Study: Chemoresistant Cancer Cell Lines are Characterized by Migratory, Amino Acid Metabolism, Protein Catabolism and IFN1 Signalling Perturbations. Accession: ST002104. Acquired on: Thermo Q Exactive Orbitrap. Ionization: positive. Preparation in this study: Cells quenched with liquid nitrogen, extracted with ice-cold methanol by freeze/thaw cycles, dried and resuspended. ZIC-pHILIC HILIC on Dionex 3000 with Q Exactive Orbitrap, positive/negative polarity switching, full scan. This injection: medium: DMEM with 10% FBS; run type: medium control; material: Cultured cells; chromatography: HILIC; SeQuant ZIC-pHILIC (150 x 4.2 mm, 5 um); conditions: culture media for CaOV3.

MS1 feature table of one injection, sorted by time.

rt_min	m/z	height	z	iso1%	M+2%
4.78	435.1553	7.0e5	-	-	-
4.80	375.0986	7.5e5	-	-	-
4.80	118.0652	7.4e5	-	-	-
4.81	104.0707	1.6e6	-	-	-
4.81	105.0335	9.0e5	-	-	-
4.83	616.4066	2.6e6	-	-	-
4.83	410.1379	1.3e6	-	-	-
4.84	144.9595	1.6e6	-	-	-
4.86	467.1961	2.7e6	1	28	-
4.86	114.0550	1.4e6	-	-	-
4.86	637.3849	1.3e6	-	-	-
4.86	181.0690	6.7e5	-	-	-
4.89	440.1489	1.8e6	-	-	-
4.89	145.0074	1.2e6	-	-	-
4.89	146.9640	9.9e5	-	-	-
4.89	481.1763	9.5e5	-	-	-
4.89	617.4060	8.5e5	-	-	-
4.90	402.1264	2.5e6	1	23	-
4.90	162.9845	1.3e6	-	-	-
4.90	121.9581	7.6e5	-	-	-
4.94	144.9631	3.5e6	-	-	-
4.94	441.1523	7.6e5	-	-	-
4.95	246.1697	1.4e6	-	-	-
4.97	233.9388	8.4e5	-	-	-
4.98	331.8132	7.5e5	-	-	-
5.00	156.0767	7.5e5	-	-	-
5.01	144.9975	3.4e6	-	-	-
5.01	123.9645	3.0e6	-	-	-
5.03	146.9896	3.5e6	-	-	-
5.03	136.0757	2.6e6	-	-	-
5.03	144.9379	2.0e6	-	-	-
5.03	335.8091	7.4e5	-	-	-
5.04	619.5270	1.6e6	-	-	-
5.06	146.9317	9.2e5	-	-	-
5.07	164.9815	8.0e5	-	-	-
5.07	226.1284	7.5e5	-	-	-
5.09	215.9787	6.7e5	-	-	-
5.10	147.0263	9.6e5	-	-	-
5.10	153.8593	7.4e5	-	-	-
5.12	112.0870	2.8e6	-	-	-
5.12	209.1020	1.3e6	-	-	-
5.12	333.8113	1.2e6	-	-	-
5.12	95.0604	1.1e6	-	-	-
5.12	786.5971	8.3e5	-	-	-
5.13	146.9924	2.5e6	-	-	-
5.13	348.7728	1.5e6	-	-	-
5.13	224.1281	1.1e6	-	-	-
5.13	146.9346	8.8e5	-	-	-
5.15	214.0908	3.6e6	-	-	-
5.15	244.8784	3.3e6	-	-	-
5.15	210.8988	1.5e6	-	-	-
5.15	215.0353	1.5e6	-	-	-
5.15	212.8971	1.4e6	-	-	-
5.15	422.7439	1.1e6	-	-	-
5.15	734.5683	7.3e5	-	-	-
5.16	242.8805	2.8e6	-	-	-
5.16	217.0335	1.1e6	-	-	-
5.16	158.0599	6.6e5	-	-	-
5.18	147.9775	2.5e6	-	-	-
5.18	233.9393	1.1e6	-	-	-
5.18	647.5575	8.3e5	-	-	-
5.18	184.0608	7.7e5	-	-	-
5.22	471.3523	7.2e5	-	-	-
5.25	144.9634	3.4e6	-	-	-
5.25	146.9610	1.5e6	-	-	-
5.27	144.9569	2.1e6	-	-	-
5.30	249.1845	6.7e5	-	-	-
5.31	616.5774	8.6e5	-	-	-
5.34	104.9589	1.1e6	-	-	-
5.34	153.8595	7.9e5	-	-	-
5.34	171.1488	6.6e5	-	-	-
5.37	146.9563	1.4e6	-	-	-
5.39	144.9730	4.0e6	-	-	-
5.43	144.9666	3.7e6	-	-	-
5.43	192.1384	1.1e6	-	-	-
5.43	116.0708	8.1e5	-	-	-
5.43	235.8809	8.0e5	-	-	-
5.43	480.3156	7.7e5	-	-	-
5.43	114.0550	6.7e5	-	-	-
5.45	335.8088	9.4e5	-	-	-
5.45	144.9550	7.3e5	-	-	-
5.47	147.0000	2.1e6	-	-	-
5.48	138.0662	1.2e6	-	-	-
5.48	151.8616	9.2e5	-	-	-
5.48	300.2897	8.4e5	-	-	-
5.50	233.9391	1.1e6	-	-	-
5.57	511.6765	7.5e5	-	-	-
5.59	235.9378	9.4e5	-	-	-
5.62	419.7731	7.7e5	-	-	-
5.63	151.0967	2.9e6	-	-	-
5.63	471.3747	1.0e6	-	-	-
5.65	246.8762	1.6e6	-	-	-
5.66	680.5171	1.8e6	-	-	-
5.66	235.8883	7.5e5	-	-	-
5.68	196.8840	2.1e6	-	-	-
5.68	147.0287	8.7e5	-	-	-
5.68	455.3489	8.2e5	-	-	-
5.68	331.8129	7.0e5	-	-	-
5.68	331.1087	6.6e5	-	-	-
5.69	229.1821	7.7e5	-	-	-
5.69	246.1698	7.2e5	-	-	-
5.69	123.0599	6.7e5	-	-	-
5.72	146.9581	1.7e6	-	-	-
5.72	168.1229	1.6e6	-	-	-
5.72	147.0049	9.8e5	-	-	-
5.74	705.2249	2.7e6	1	48	24
5.74	727.2073	2.1e6	1	48	-
5.74	211.1077	2.0e6	-	-	-
5.74	195.0848	1.6e6	-	-	-
5.74	146.9961	1.5e6	-	-	-
5.74	91.0545	1.2e6	-	-	-
5.74	586.1865	1.0e6	-	-	-
5.74	814.6851	6.5e5	-	-	-
5.75	144.9666	3.2e6	-	-	-
5.75	564.2038	1.5e6	-	-	-
5.75	214.0997	9.5e5	-	-	-
5.80	355.1119	3.2e6	-	-	-
5.80	391.0724	1.5e6	-	-	-
5.80	397.0805	8.9e5	-	-	-
5.81	174.0553	8.0e5	-	-	-
5.83	398.1744	1.1e6	-	-	-
5.84	144.9387	1.4e6	-	-	-
5.84	240.7941	8.2e5	-	-	-
5.84	146.9344	6.7e5	-	-	-
5.86	146.9682	1.8e6	-	-	-
5.87	145.0305	1.3e6	-	-	-
5.87	105.0335	9.0e5	-	-	-
5.89	145.0265	1.8e6	-	-	-
5.90	327.8470	2.9e6	-	-	-
5.90	233.9393	9.5e5	-	-	-
5.92	145.0053	2.6e6	-	-	-
5.92	815.6959	7.1e5	-	-	-
5.92	420.7458	6.9e5	-	-	-
5.93	190.1076	9.8e5	-	-	-
5.93	335.8090	7.4e5	-	-	-
5.93	168.0688	6.7e5	-	-	-
5.95	324.8058	7.5e5	-	-	-
5.97	145.0072	2.2e6	-	-	-
5.97	146.9582	2.1e6	-	-	-
5.98	146.9853	2.7e6	-	-	-
5.98	147.0262	7.3e5	-	-	-
6.00	130.1591	1.3e6	-	-	-
6.07	146.9606	1.2e6	-	-	-
6.09	145.0039	3.1e6	-	-	-
6.09	147.0029	1.4e6	-	-	-
6.09	147.0286	7.7e5	-	-	-
6.10	331.8134	9.0e5	-	-	-
6.13	348.3106	6.9e5	-	-	-
6.15	144.9376	1.6e6	-	-	-
6.18	374.7485	1.8e6	-	-	-
6.18	511.6772	1.0e6	-	-	-
6.18	513.6753	8.8e5	-	-	-
6.19	145.0079	9.8e5	-	-	-
6.19	814.6857	6.8e5	-	-	-
6.21	144.9580	1.5e6	-	-	-
6.22	376.7478	6.8e5	-	-	-
6.24	146.9682	1.4e6	-	-	-
6.24	235.8884	6.5e5	-	-	-
6.25	144.9728	2.6e6	-	-	-
6.25	146.9641	9.4e5	-	-	-
6.25	525.3740	7.3e5	-	-	-
6.27	285.8160	2.6e6	-	-	-
6.27	424.7417	1.2e6	-	-	-
6.33	185.1284	7.3e5	-	-	-
6.34	146.9609	1.1e6	-	-	-
6.34	147.0029	8.1e5	-	-	-
6.39	419.7732	1.2e6	-	-	-
6.45	144.9349	1.0e6	-	-	-
6.45	146.9706	9.5e5	-	-	-
6.45	324.8058	6.6e5	-	-	-
6.48	232.1907	9.0e5	-	-	-
6.48	146.9962	7.0e5	-	-	-
6.50	276.1956	2.0e6	1	27	-
6.57	287.1238	1.0e6	-	-	-
6.59	145.0012	2.0e6	-	-	-
6.59	147.0000	8.9e5	-	-	-
6.60	331.7241	6.9e5	-	-	-
6.62	168.0689	7.9e5	-	-	-
6.63	241.1546	7.1e5	-	-	-
6.65	372.7500	2.7e6	-	-	-
6.65	288.2532	2.5e6	-	-	-
6.65	463.6822	1.3e6	-	-	-
6.65	461.6843	1.2e6	-	-	-
6.65	507.7097	1.1e6	-	-	-
6.65	226.1801	8.1e5	-	-	-
6.68	146.9926	1.1e6	-	-	-
6.69	124.0587	3.2e6	-	-	-
6.69	242.7921	9.3e5	-	-	-
6.71	370.7527	1.8e6	-	-	-
6.75	144.9637	1.8e6	-	-	-
6.77	416.7790	2.5e6	-	-	-
6.77	412.7829	2.0e6	-	-	-
6.77	686.5692	9.6e5	-	-	-
6.77	418.7767	9.1e5	-	-	-
6.78	414.7811	3.6e6	-	-	-
6.78	589.6453	2.5e6	-	-	-
6.78	400.2439	2.0e6	1	26	-
6.78	684.5721	1.9e6	-	-	-
6.78	594.6438	8.4e5	-	-	-
6.80	595.6402	3.9e6	-	-	-
6.80	383.2174	1.9e6	-	-	-
6.80	244.1906	1.7e6	-	-	-
6.80	508.7059	1.6e6	-	-	-
6.80	597.6384	1.2e6	-	-	-
6.80	336.1806	9.3e5	-	-	-
6.81	257.1497	1.8e6	-	-	-
6.81	787.6667	9.8e5	-	-	-
6.81	422.7446	8.2e5	-	-	-
6.81	123.0508	7.2e5	-	-	-
6.83	276.7280	1.9e6	-	-	-
6.83	459.6866	7.6e5	-	-	-
6.83	767.3897	7.0e5	-	-	-
6.84	505.7122	1.8e6	-	-	-
6.87	144.9606	1.2e6	-	-	-
6.87	351.7515	1.1e6	-	-	-
6.87	412.3319	8.1e5	-	-	-
6.87	604.1983	8.0e5	-	-	-
6.87	335.1053	6.6e5	-	-	-
6.89	680.5718	2.0e6	-	-	-
6.89	786.0568	7.9e5	-	-	-
6.90	682.5733	2.4e6	-	-	-
6.90	195.1229	1.8e6	-	-	-
6.90	331.2541	1.5e6	-	-	-
6.90	771.5057	1.1e6	-	-	-
6.90	592.6454	8.4e5	-	-	-
6.92	357.2786	2.8e6	-	-	-
6.92	415.2815	9.0e5	-	-	-
6.94	745.4079	1.5e6	-	-	-
6.94	724.5676	1.3e6	-	-	-
6.94	501.7152	8.4e5	-	-	-
6.95	351.2502	2.5e6	-	-	-
6.95	773.5032	1.2e6	-	-	-
6.95	279.1588	7.9e5	-	-	-
6.97	785.5902	2.1e6	1	62	-
6.97	461.8572	1.8e6	-	-	-
6.97	358.2820	1.1e6	-	-	-
6.97	85.0640	7.8e5	-	-	-
6.97	769.5064	7.0e5	-	-	-
6.98	498.4016	2.2e6	-	-	-
7.00	453.2776	2.0e6	-	-	-
7.00	636.4932	1.2e6	-	-	-
7.01	100.1119	2.0e6	-	-	-
7.01	258.2424	7.2e5	-	-	-
7.01	243.0874	6.9e5	-	-	-
7.03	272.2333	3.8e6	-	-	-
7.03	456.3526	2.0e6	-	-	-
7.03	421.0545	1.9e6	-	-	-
7.03	509.9884	1.5e6	-	-	-
7.03	507.9896	1.4e6	-	-	-
7.03	695.1276	1.4e6	-	-	-
7.03	490.2855	1.4e6	-	-	-
7.03	316.1964	1.1e6	-	-	-
7.03	113.3348	1.1e6	-	-	-
7.03	699.5461	6.8e5	-	-	-
7.04	267.1449	3.4e6	-	-	-
7.04	446.2596	2.9e6	-	-	-
7.04	209.1651	2.6e6	-	-	-
7.04	419.0563	2.0e6	-	-	-
7.04	227.6770	2.0e6	-	-	-
7.04	160.0429	1.7e6	-	-	-
7.04	175.0867	1.4e6	-	-	-
7.04	155.1183	9.8e5	-	-	-
7.06	239.1390	3.7e6	-	-	-
7.06	402.2330	3.3e6	-	-	-
7.06	202.0863	2.4e6	-	-	-
7.06	340.3569	1.8e6	-	-	-
7.06	221.1701	1.6e6	-	-	-
7.06	301.1279	1.6e6	-	-	-
7.06	216.1596	1.0e6	-	-	-
7.06	454.8482	1.0e6	-	-	-
7.07	332.3309	3.7e6	1	26	-
7.07	161.0711	1.4e6	-	-	-
7.07	323.1069	1.3e6	-	-	-
7.07	232.1179	1.2e6	-	-	-
7.07	377.0449	1.0e6	-	-	-
7.07	566.4286	8.7e5	-	-	-
7.07	92.0583	7.4e5	-	-	-
7.07	142.0862	6.8e5	-	-	-
7.09	393.2606	3.6e6	-	-	-
7.09	190.1076	3.4e6	-	-	-
7.09	378.1770	3.0e6	-	-	-
7.09	304.2998	2.8e6	-	-	-
7.09	172.0969	2.7e6	-	-	-
7.09	91.0545	2.4e6	-	-	-
7.09	118.0653	2.3e6	-	-	-
7.09	170.1176	2.2e6	-	-	-
7.09	228.1228	2.2e6	-	-	-
7.09	526.3731	2.1e6	2	73	-
7.09	260.1855	2.0e6	-	-	-
7.09	371.2654	2.0e6	-	-	-
7.09	206.1388	1.9e6	-	-	-
7.09	235.1179	1.9e6	-	-	-
7.09	217.1073	1.7e6	-	-	-
7.09	243.1340	1.6e6	-	-	-
7.09	380.1734	1.5e6	-	-	-
7.09	202.1077	1.4e6	-	-	-
7.09	298.3469	1.2e6	-	-	-
7.09	185.1172	8.8e5	-	-	-
7.09	187.0968	7.8e5	-	-	-
7.10	253.1282	4.0e6	-	-	-
7.10	599.4015	3.5e6	1	39	-
7.10	114.0552	3.0e6	-	-	-
7.10	188.0919	3.0e6	-	-	-
7.10	293.2436	2.8e6	-	-	-
7.10	247.1078	2.8e6	-	-	-
7.10	372.2489	2.7e6	-	-	-
7.10	160.0969	2.5e6	-	-	-
7.10	150.0586	2.4e6	-	-	-
7.10	528.2016	2.4e6	-	-	-
7.10	218.1753	2.1e6	-	-	-
7.10	158.0813	2.1e6	-	-	-
7.10	237.1343	1.8e6	-	-	-
7.10	268.1393	1.6e6	-	-	-
7.10	265.1295	1.5e6	-	-	-
7.10	188.1282	1.2e6	-	-	-
7.10	144.0657	1.0e6	-	-	-
7.10	204.1231	9.8e5	-	-	-
7.10	272.1854	9.4e5	-	-	-
7.10	223.1173	7.5e5	-	-	-
7.10	184.0972	6.6e5	-	-	-
7.10	240.7942	6.5e5	-	-	-
7.12	168.0897	3.7e6	-	-	-
7.12	201.9864	2.2e6	-	-	-
7.12	127.0502	1.9e6	-	-	-
7.12	290.9190	1.5e6	-	-	-
7.12	358.9738	1.2e6	-	-	-
7.13	288.9207	1.9e6	-	-	-
7.13	97.0398	1.4e6	-	-	-
7.15	161.0922	1.3e6	-	-	-
7.16	144.9731	3.0e6	-	-	-
7.16	146.9593	1.3e6	-	-	-
7.16	366.0440	7.1e5	-	-	-
7.18	140.0820	1.6e6	-	-	-
7.18	145.0304	1.3e6	-	-	-
7.18	419.7728	9.5e5	-	-	-
7.19	144.9604	3.0e6	-	-	-
7.19	149.0233	1.0e6	-	-	-
7.19	171.9931	8.6e5	-	-	-
7.19	100.1121	6.7e5	-	-	-
7.21	146.9683	1.9e6	-	-	-
7.21	330.1235	1.6e6	-	-	-
7.21	144.9374	1.6e6	-	-	-
7.21	146.0814	1.3e6	-	-	-
7.21	246.8765	1.1e6	-	-	-
7.22	130.0863	3.0e6	-	-	-
7.22	186.1239	8.3e5	-	-	-
7.22	227.1873	8.2e5	-	-	-
7.22	235.8883	7.8e5	-	-	-
7.22	338.3414	6.7e5	-	-	-
7.24	148.0967	8.0e5	-	-	-
7.25	144.9668	2.5e6	-	-	-
7.25	146.9647	1.2e6	-	-	-
7.25	242.7921	8.1e5	-	-	-
7.27	244.8784	2.2e6	-	-	-
7.27	242.8806	1.8e6	-	-	-
7.27	278.9891	1.4e6	-	-	-
7.27	513.6753	6.7e5	-	-	-
7.28	145.0270	1.8e6	-	-	-
7.28	368.1386	1.1e6	-	-	-
7.28	156.0768	8.9e5	-	-	-
7.30	147.0278	8.6e5	-	-	-
7.31	146.9853	3.8e6	-	-	-
7.31	381.9378	8.2e5	-	-	-
7.34	351.2503	1.1e6	-	-	-
7.34	331.2543	8.7e5	-	-	-
7.34	279.1591	8.0e5	-	-	-
7.36	151.8616	1.1e6	-	-	-
7.36	333.8113	1.1e6	-	-	-
7.36	233.9388	1.1e6	-	-	-
7.36	424.7415	8.0e5	-	-	-
7.36	217.0335	7.7e5	-	-	-
7.36	326.8232	6.7e5	-	-	-
7.37	146.9896	2.8e6	-	-	-
7.37	145.0008	2.4e6	-	-	-
7.37	146.9993	1.1e6	-	-	-
7.37	131.9617	1.0e6	-	-	-
7.37	332.1220	7.9e5	-	-	-
7.39	215.0354	1.3e6	-	-	-
7.39	298.3469	8.0e5	-	-	-
7.39	113.0709	7.8e5	-	-	-
7.41	147.9775	2.1e6	-	-	-
7.42	144.9978	3.7e6	-	-	-
7.44	146.9963	1.6e6	-	-	-
7.44	146.9327	9.2e5	-	-	-
7.45	238.9146	1.9e6	-	-	-
7.45	422.7443	1.1e6	-	-	-
7.45	147.0038	6.7e5	-	-	-
7.47	150.1124	6.7e5	-	-	-
7.48	144.9615	2.5e6	-	-	-
7.48	233.0918	7.6e5	-	-	-
7.48	119.0897	7.5e5	-	-	-
7.48	227.6772	7.1e5	-	-	-
7.51	144.9727	3.0e6	-	-	-
7.51	144.9668	1.7e6	-	-	-
7.51	421.0554	6.7e5	-	-	-
7.53	224.0586	6.9e5	-	-	-
7.54	139.0503	2.7e6	-	-	-
7.54	172.1163	8.5e5	-	-	-
7.56	188.1284	7.4e5	-	-	-
7.56	241.9986	7.1e5	-	-	-
